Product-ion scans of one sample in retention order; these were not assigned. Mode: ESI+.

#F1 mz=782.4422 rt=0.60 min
#Product m/z,RelativeIntensity [%]
256.8195,100
254.8224,59
258.8164,45
314.7777,33
372.7367,33
198.8613,29
196.8645,25
374.7343,22
316.7748,21
80.9471,18

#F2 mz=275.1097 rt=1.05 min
#Product m/z,RelativeIntensity [%]
275.1089,100
115.0359,3
257.1517,1
215.1039,1
257.1143,1
201.1238,1
243.1332,1
215.0676,1
229.1566,1
183.0623,1

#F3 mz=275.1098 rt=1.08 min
#Product m/z,RelativeIntensity [%]
275.1091,100
115.0360,2
257.1523,1
257.1157,1
243.1348,1
215.1419,1
229.1218,1
233.1164,1
187.1114,1
189.0896,1

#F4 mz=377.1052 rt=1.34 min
#Product m/z,RelativeIntensity [%]
377.1029,100
303.0669,10
257.0622,3
264.1264,3
359.1241,2
243.0468,2
263.1228,2
345.1154,1
359.0837,1
227.2011,1

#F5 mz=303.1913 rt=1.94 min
#Product m/z,RelativeIntensity [%]
70.0646,100
303.1930,82
183.1484,67
206.1378,45
285.1799,29
86.0958,12
211.1074,11
211.1433,11
216.1221,10
188.1279,7

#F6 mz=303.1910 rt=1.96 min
#Product m/z,RelativeIntensity [%]
70.0646,100
303.1925,87
183.1483,68
206.1377,48
285.1797,28
86.0957,15
211.1429,12
211.1073,11
216.1216,10
188.1269,6

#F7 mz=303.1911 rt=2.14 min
#Product m/z,RelativeIntensity [%]
70.0647,100
303.1925,87
190.1067,58
183.1485,43
206.1378,40
285.1797,31
211.1432,13
86.0959,12
216.1223,12
188.1272,8

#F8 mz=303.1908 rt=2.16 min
#Product m/z,RelativeIntensity [%]
70.0646,100
303.1927,88
190.1066,82
183.1484,42
206.1379,36
285.1798,32
86.0958,17
211.1435,14
216.1220,11
188.1277,10

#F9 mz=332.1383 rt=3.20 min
#Product m/z,RelativeIntensity [%]
314.1065,100
314.1421,91
286.1093,89
304.1179,54
315.1339,49
268.0601,48
286.1466,46
289.1161,38
162.2132,36
314.1757,32

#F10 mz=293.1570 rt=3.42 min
#Product m/z,RelativeIntensity [%]
293.1566,100
171.1203,91
172.1236,6
275.1465,5
105.0330,4

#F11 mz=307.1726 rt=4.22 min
#Product m/z,RelativeIntensity [%]
185.1358,100
307.1721,81
186.1391,7

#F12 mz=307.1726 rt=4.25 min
#Product m/z,RelativeIntensity [%]
185.1358,100
307.1722,84
186.1392,6

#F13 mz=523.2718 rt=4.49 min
#Product m/z,RelativeIntensity [%]
523.2712,100

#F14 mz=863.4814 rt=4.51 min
#Product m/z,RelativeIntensity [%]
863.4774,100
335.1609,1
564.9726,1

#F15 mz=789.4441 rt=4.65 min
#Product m/z,RelativeIntensity [%]
789.4410,100
789.5645,3
789.6226,3

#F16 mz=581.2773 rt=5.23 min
#Product m/z,RelativeIntensity [%]
581.2704,100
133.0852,1
89.0592,1
107.0252,1
151.0513,1
195.0770,1

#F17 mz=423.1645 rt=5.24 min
#Product m/z,RelativeIntensity [%]
423.1593,100
299.1275,10
391.1360,9
405.1499,9
345.1342,9
405.2023,8
317.1388,7
303.1234,7
377.1591,7
285.1103,7

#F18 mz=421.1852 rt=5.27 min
#Product m/z,RelativeIntensity [%]
421.1902,100
403.1736,14
377.1545,11
389.1671,11
343.1529,10
389.1237,10
297.1460,9
357.1346,9
329.1378,9
301.1418,9

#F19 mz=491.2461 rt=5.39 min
#Product m/z,RelativeIntensity [%]
491.2393,100
473.1745,13
431.1681,8
429.1881,7
447.1980,7
103.0387,7
459.1633,6
399.1423,5
163.0753,5
177.0904,5

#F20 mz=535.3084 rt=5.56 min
#Product m/z,RelativeIntensity [%]
535.3118,100
192.0651,4
517.1651,3
151.0748,3
503.1893,3
163.0743,3
153.0900,3
177.0898,2
189.0903,2
471.1980,2

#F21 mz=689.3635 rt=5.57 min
#Product m/z,RelativeIntensity [%]
689.3617,100
176.1063,44
601.3455,38
602.3481,13
206.1167,6
177.1104,5
234.1111,4
216.1030,1

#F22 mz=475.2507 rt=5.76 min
#Product m/z,RelativeIntensity [%]
475.2460,100
457.1835,5
337.1405,4
355.1525,3
443.1330,3
415.1752,3
387.1776,3
341.1374,2
103.0381,2
383.1446,2

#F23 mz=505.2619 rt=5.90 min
#Product m/z,RelativeIntensity [%]
505.2577,100
89.0592,1
473.1828,1
487.1869,1
117.0539,1
189.0888,1
133.0862,1
177.0904,1
385.1606,1
135.0797,1

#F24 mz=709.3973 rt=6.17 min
#Product m/z,RelativeIntensity [%]
709.4026,100
133.0862,23
89.0599,19
597.5964,8
458.2184,7
510.7374,7
295.0729,7
108.0669,7
133.8625,7
446.0042,6

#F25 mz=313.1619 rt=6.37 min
#Product m/z,RelativeIntensity [%]
313.1606,100
296.2209,3
295.1694,1
253.1237,1
267.1736,1
285.1843,1
267.1358,1
253.1591,1
285.1500,1
239.1443,1

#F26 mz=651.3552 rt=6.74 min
#Product m/z,RelativeIntensity [%]
349.1813,100
441.8897,72
472.7014,67
336.1271,53
487.7604,52
501.5117,50
373.1042,50
188.8875,50
73.0703,48
273.1219,47

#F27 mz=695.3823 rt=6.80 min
#Product m/z,RelativeIntensity [%]
695.3922,100
523.2762,13
89.0589,10
222.1724,10
279.0378,7
609.0966,6
77.9902,6
133.0845,6
258.1489,6
299.2234,6

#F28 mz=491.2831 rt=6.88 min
#Product m/z,RelativeIntensity [%]
491.2803,100
447.1956,3
305.1461,2
473.2110,2
151.0749,2
95.0490,2
165.0906,2
103.0386,2
381.1683,2
371.1852,2

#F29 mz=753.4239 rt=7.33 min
#Product m/z,RelativeIntensity [%]
753.4211,100

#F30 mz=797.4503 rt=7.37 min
#Product m/z,RelativeIntensity [%]
797.4466,100

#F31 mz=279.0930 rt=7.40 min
#Product m/z,RelativeIntensity [%]
279.0930,100
219.0559,6
219.1000,2
261.1457,2
205.1217,1
219.1360,1
233.1509,1
205.0854,1
237.1275,1
177.1270,1

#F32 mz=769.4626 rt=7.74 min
#Product m/z,RelativeIntensity [%]
769.4600,100
709.4385,39
710.4423,39
691.4291,12
692.4329,10
751.4463,8
752.4540,4
673.4142,3
711.4314,2
655.3970,2

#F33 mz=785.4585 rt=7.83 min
#Product m/z,RelativeIntensity [%]
785.4560,100
725.4333,73
707.4235,28
726.4353,27
767.4426,14
689.4131,12
708.4225,10
768.4419,7
671.3962,3
690.4053,3

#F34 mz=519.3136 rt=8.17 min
#Product m/z,RelativeIntensity [%]
519.3114,100
518.2998,21

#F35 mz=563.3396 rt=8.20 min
#Product m/z,RelativeIntensity [%]
563.3365,100
562.3254,34

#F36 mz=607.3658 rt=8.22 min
#Product m/z,RelativeIntensity [%]
607.3633,100
606.3514,12

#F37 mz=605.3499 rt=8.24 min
#Product m/z,RelativeIntensity [%]
605.3480,100

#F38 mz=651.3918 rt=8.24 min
#Product m/z,RelativeIntensity [%]
651.3892,100
184.0728,1

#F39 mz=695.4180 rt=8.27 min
#Product m/z,RelativeIntensity [%]
695.4141,100
694.4031,45

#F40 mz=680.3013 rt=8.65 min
#Product m/z,RelativeIntensity [%]
534.3738,100
335.7525,92
134.0157,73
310.1980,69
281.7314,68
327.8303,67
506.3210,67
458.9706,67
268.0005,65
119.9623,63

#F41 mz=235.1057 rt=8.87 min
#Product m/z,RelativeIntensity [%]
235.1058,100
151.0387,57
111.0533,23
152.0420,3

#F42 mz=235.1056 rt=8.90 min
#Product m/z,RelativeIntensity [%]
235.1054,100
151.0385,46
111.0532,17

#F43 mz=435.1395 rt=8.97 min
#Product m/z,RelativeIntensity [%]
412.1222,100
430.1331,75
407.1170,67
435.1434,19
389.1057,18
394.1102,11
285.2064,4
351.0659,3
107.0845,3
253.0422,3

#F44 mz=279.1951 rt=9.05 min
#Product m/z,RelativeIntensity [%]
279.1960,100
223.1319,10
205.1216,6
191.1057,6
247.1681,5
95.0850,5
177.1267,4
109.1007,4
261.2206,3
205.1576,3

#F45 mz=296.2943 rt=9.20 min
#Product m/z,RelativeIntensity [%]
296.2937,100
296.0612,28
296.1936,11
296.1107,4
295.0514,1

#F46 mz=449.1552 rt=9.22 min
#Product m/z,RelativeIntensity [%]
421.1328,100
426.1382,73
444.1486,57
403.1219,29
383.0961,22
449.1551,18
408.1256,11
431.2917,9
365.0868,7
406.1110,4

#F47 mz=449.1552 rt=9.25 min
#Product m/z,RelativeIntensity [%]
426.1382,100
444.1488,75
421.1330,74
449.1540,25
403.1222,21
408.1263,13
383.0963,6
257.0625,3
365.0870,3

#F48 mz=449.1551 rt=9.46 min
#Product m/z,RelativeIntensity [%]
421.1327,100
426.1380,38
444.1487,33
403.1215,26
383.0958,12
449.1536,7
408.1270,4

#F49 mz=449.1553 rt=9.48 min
#Product m/z,RelativeIntensity [%]
421.1327,100
426.1382,33
403.1218,28
444.1487,26
383.0963,13
449.1572,6
408.1249,4

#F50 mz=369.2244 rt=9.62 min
#Product m/z,RelativeIntensity [%]
324.3243,100
369.2224,42
187.0356,10
337.1811,8
98.9834,5

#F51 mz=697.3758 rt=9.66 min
#Product m/z,RelativeIntensity [%]
495.2546,100
697.3752,83
615.4044,74
465.2431,32
451.2264,26
305.1556,24
509.2706,24
225.1095,17
357.1439,11
255.1180,10

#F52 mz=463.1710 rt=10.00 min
#Product m/z,RelativeIntensity [%]
435.1484,100
440.1540,52
458.1645,43
417.1371,24
397.1117,12
422.1418,7
337.1606,4

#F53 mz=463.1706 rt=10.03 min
#Product m/z,RelativeIntensity [%]
435.1476,100
440.1530,50
458.1637,38
417.1365,25
397.1109,12
463.1761,7
422.1412,5
89.0591,5
133.0854,5

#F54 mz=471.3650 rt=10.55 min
#Product m/z,RelativeIntensity [%]
471.3723,100
471.3177,24

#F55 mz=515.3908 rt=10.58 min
#Product m/z,RelativeIntensity [%]
515.3807,100
515.2485,17
515.4858,4
514.2295,1

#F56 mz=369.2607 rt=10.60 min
#Product m/z,RelativeIntensity [%]
369.2582,100
324.3246,1

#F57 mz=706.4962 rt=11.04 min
#Product m/z,RelativeIntensity [%]
495.2640,100
551.3264,87
607.3895,26
439.2020,8

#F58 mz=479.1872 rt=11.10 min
#Product m/z,RelativeIntensity [%]
474.1800,100
274.1217,52
451.1642,32
456.1696,28
260.1063,26
261.1137,26
275.1293,25
479.1860,22
191.0359,19
316.1685,18

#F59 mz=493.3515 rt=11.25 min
#Product m/z,RelativeIntensity [%]
109.1002,100
197.0781,52
135.1153,50
97.1007,49
139.1105,49
83.0850,48
95.0847,47
69.0694,46
149.0958,45
247.0901,42

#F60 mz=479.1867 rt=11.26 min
#Product m/z,RelativeIntensity [%]
474.1796,100
260.1060,62
274.1214,55
451.1637,55
456.1689,32
261.1136,29
246.0902,25
479.1846,25
316.1682,24
275.1291,20

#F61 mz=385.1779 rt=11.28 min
#Product m/z,RelativeIntensity [%]
385.1402,100
385.1862,26
384.1353,14
385.2884,6
384.3259,1
383.9976,1

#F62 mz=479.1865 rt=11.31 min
#Product m/z,RelativeIntensity [%]
474.1801,100
260.1061,63
451.1641,61
274.1217,54
246.0905,32
456.1694,28
261.1139,28
316.1683,27
479.1854,22
275.1293,19

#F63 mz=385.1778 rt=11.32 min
#Product m/z,RelativeIntensity [%]
385.1779,100
385.1412,22
385.2895,7
384.1355,4
384.3242,1
384.0003,1
384.3701,1
384.4154,1

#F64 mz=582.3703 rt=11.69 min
#Product m/z,RelativeIntensity [%]
537.3094,100
467.2315,57
397.1529,19
539.3177,5
282.2806,5
327.0791,5
145.0370,3
461.8014,3
221.2806,3
113.9938,3

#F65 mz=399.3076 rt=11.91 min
#Product m/z,RelativeIntensity [%]
399.3073,100
199.0706,1
174.0927,1

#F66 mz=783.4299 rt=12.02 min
#Product m/z,RelativeIntensity [%]
555.2185,100
783.4255,44
556.2216,20
270.9846,11
273.1794,9
329.0262,6

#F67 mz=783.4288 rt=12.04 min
#Product m/z,RelativeIntensity [%]
555.2185,100
783.4259,47
556.2217,22
270.9849,10
273.1790,10
329.0267,5

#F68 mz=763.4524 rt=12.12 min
#Product m/z,RelativeIntensity [%]
537.4375,100
535.4308,82
325.2336,47
536.4344,36
326.2368,24
327.2400,13
285.2423,8
537.3763,6
249.0045,6
553.2473,5

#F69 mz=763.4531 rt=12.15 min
#Product m/z,RelativeIntensity [%]
535.4308,100
537.4373,100
325.2340,58
536.4341,39
326.2367,26
327.2397,13
285.2408,9
249.0030,7
307.2234,7
553.2455,7

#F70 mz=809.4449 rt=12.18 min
#Product m/z,RelativeIntensity [%]
555.2183,100
809.4407,66
581.2340,55
270.9847,16
299.1947,8
329.0267,8
273.1795,7
556.2177,5
288.9951,3

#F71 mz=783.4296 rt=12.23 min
#Product m/z,RelativeIntensity [%]
555.2183,100
783.4258,43
556.2215,24
270.9847,10
273.1789,9
329.0265,5

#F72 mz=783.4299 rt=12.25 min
#Product m/z,RelativeIntensity [%]
555.2189,100
783.4266,46
556.2221,24
270.9850,11
273.1793,10
329.0262,5

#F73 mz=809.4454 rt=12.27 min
#Product m/z,RelativeIntensity [%]
555.2180,100
809.4409,85
581.2337,63
270.9851,14
329.0262,9
299.1954,7
273.1792,6
556.2224,6

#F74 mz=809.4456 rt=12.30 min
#Product m/z,RelativeIntensity [%]
555.2184,100
809.4409,87
581.2343,55
270.9851,13
299.1933,7
329.0277,7
273.1799,6
556.2192,3

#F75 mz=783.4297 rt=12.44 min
#Product m/z,RelativeIntensity [%]
555.2186,100
783.4259,45
556.2222,20
270.9848,12
273.1790,9
329.0264,5

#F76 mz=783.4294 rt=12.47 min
#Product m/z,RelativeIntensity [%]
555.2184,100
783.4257,46
556.2220,17
270.9850,10
273.1790,9
329.0262,5

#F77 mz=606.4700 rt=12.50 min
#Product m/z,RelativeIntensity [%]
348.2492,100
334.2381,41
352.2510,14
385.1756,11
114.8663,11
540.2850,11
74.9420,11

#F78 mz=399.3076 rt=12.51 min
#Product m/z,RelativeIntensity [%]
399.3072,100
199.0723,1

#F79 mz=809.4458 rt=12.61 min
#Product m/z,RelativeIntensity [%]
555.2186,100
809.4416,96
581.2348,82
270.9855,17
329.0257,14
299.1968,9
273.1797,8

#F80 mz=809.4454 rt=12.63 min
#Product m/z,RelativeIntensity [%]
555.2188,100
581.2339,86
809.4407,71
270.9847,18
329.0266,14
299.1948,13
273.1790,8
288.9953,5
556.2186,4
582.2328,3

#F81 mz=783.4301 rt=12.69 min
#Product m/z,RelativeIntensity [%]
555.2183,100
783.4254,48
270.9849,11
273.1781,7
285.2404,5
329.0251,5
311.2570,4
286.2442,4

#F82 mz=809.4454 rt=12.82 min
#Product m/z,RelativeIntensity [%]
555.2191,100
809.4417,84
581.2347,77
270.9852,18
329.0261,12
299.1941,11
273.1803,10
288.9962,5
556.2192,4
582.2308,4

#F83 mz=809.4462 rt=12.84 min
#Product m/z,RelativeIntensity [%]
555.2189,100
809.4407,86
581.2343,73
270.9853,20
329.0258,10
299.1949,9
273.1800,6
556.2223,4
288.9951,4
65.0238,3

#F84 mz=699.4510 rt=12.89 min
#Product m/z,RelativeIntensity [%]
699.4489,100
699.6006,3
699.5533,3

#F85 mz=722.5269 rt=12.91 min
#Product m/z,RelativeIntensity [%]
537.3108,100
607.3886,22
467.2328,22

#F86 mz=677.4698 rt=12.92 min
#Product m/z,RelativeIntensity [%]
537.3117,100
467.2346,51
435.2823,28
397.1551,13
602.3792,5
607.3840,4
520.4396,4
614.6410,4
240.7588,4
540.2073,4

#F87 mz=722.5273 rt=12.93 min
#Product m/z,RelativeIntensity [%]
537.3108,100
607.3887,23
467.2328,23

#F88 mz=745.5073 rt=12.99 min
#Product m/z,RelativeIntensity [%]
69.0443,100
489.3546,23
195.0982,15
551.4978,7
467.3722,7
195.0032,6
537.3050,6
153.8253,3
573.4847,3
679.9514,3

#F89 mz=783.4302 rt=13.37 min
#Product m/z,RelativeIntensity [%]
555.2191,100
783.4258,48
273.1793,10
270.9842,8
329.0262,5

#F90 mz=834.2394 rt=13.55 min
#Product m/z,RelativeIntensity [%]
299.0604,100
239.0942,89
355.0682,77
357.0666,56
167.0547,53
359.0272,41
301.0586,38
356.0697,37
300.0612,36
225.0419,29

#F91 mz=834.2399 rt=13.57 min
#Product m/z,RelativeIntensity [%]
299.0607,100
239.0942,89
355.0689,74
167.0549,58
357.0674,57
301.0586,47
356.0697,45
359.0276,42
300.0614,36
361.0250,28

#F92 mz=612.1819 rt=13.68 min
#Product m/z,RelativeIntensity [%]
357.0664,100
355.0686,60
239.0942,51
91.0568,39
299.0602,37
356.0693,36
301.0581,31
167.0547,29
241.0911,26
375.0772,23

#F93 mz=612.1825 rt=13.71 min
#Product m/z,RelativeIntensity [%]
357.0659,100
355.0686,46
299.0611,39
356.0685,36
239.0934,36
91.0567,34
301.0590,32
167.0549,29
240.0952,21
285.0082,17

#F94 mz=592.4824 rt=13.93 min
#Product m/z,RelativeIntensity [%]
334.2401,100
352.2507,62
124.0057,12
349.2530,10
92.0940,7
556.4249,7
469.4726,6
148.0532,6
193.8238,6
79.0473,6

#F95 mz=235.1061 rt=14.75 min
#Product m/z,RelativeIntensity [%]
235.1044,100
151.0384,46
111.0531,16
207.0525,4
179.1046,4
217.0846,4
175.0741,3
189.0895,3
207.0997,3
175.1099,3

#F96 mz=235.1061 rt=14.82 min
#Product m/z,RelativeIntensity [%]
235.1043,100
151.0384,49
111.0530,17
175.1111,5
217.0845,4
217.1209,4
207.0524,3
175.0738,3
207.1002,3
189.1261,3

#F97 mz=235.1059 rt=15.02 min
#Product m/z,RelativeIntensity [%]
235.1041,100
151.0383,46
111.0531,15
217.1210,4
189.1264,3
217.0830,3
189.0907,3
175.0742,3
175.1121,3
179.1061,3

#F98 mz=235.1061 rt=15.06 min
#Product m/z,RelativeIntensity [%]
235.1046,100
151.0383,49
111.0531,16
175.1112,4
193.1214,4
175.0750,3
217.1205,3
179.1062,3
217.0847,3
189.0899,3

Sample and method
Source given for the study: environmental samples
Mass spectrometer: LTQ Orbitrap Elite
Run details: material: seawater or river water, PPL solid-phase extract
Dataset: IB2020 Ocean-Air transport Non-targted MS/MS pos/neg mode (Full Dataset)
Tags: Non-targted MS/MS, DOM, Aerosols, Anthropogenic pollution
